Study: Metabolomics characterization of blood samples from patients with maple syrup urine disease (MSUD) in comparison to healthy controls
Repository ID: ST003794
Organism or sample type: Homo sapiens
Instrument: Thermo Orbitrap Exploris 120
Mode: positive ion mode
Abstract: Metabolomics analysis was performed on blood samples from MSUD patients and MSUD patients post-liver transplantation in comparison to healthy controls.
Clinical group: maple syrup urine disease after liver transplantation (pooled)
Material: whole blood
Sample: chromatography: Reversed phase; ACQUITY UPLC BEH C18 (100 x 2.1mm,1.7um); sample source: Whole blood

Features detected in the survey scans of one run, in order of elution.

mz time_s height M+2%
198.541 24 2.0e5 -
134.958 24 2.0e5 -
163.045 24 1.5e5 -
65.073 24 1.5e5 -
261.006 24 4.3e5 -
221.931 24 4.2e5 -
159.014 24 4.1e5 -
174.991 24 3.4e5 -
152.012 24 3.1e5 -
91.028 24 3.1e5 -
234.181 24 2.9e5 -
169.046 24 2.6e5 -
248.901 24 2.5e5 -
161.029 24 2.3e5 -
263.003 24 2.0e5 -
157.018 24 2.0e5 -
315.067 24 1.6e5 -
276.948 24 1.6e5 -
189.007 24 1.6e5 -
314.953 24 1.6e5 -
293.898 24 1.5e5 -
221.985 24 1.5e5 -
244.947 24 1.1e5 -
147.025 24 9.4e5 19
177.024 24 6.1e5 -
143.002 24 5.5e5 -
144.992 24 3.5e5 -
179.004 24 3.3e5 -
176.022 24 3.1e5 -
163.003 24 3.0e5 -
191.040 24 2.7e5 -
458.856 24 2.5e5 -
471.208 24 1.7e5 -
262.007 24 1.5e5 -
195.021 24 1.4e5 -
262.956 24 1.4e5 -
109.005 24 1.2e5 -
266.911 24 1.1e5 -
193.056 24 1.1e5 -
164.040 24 1.1e5 -
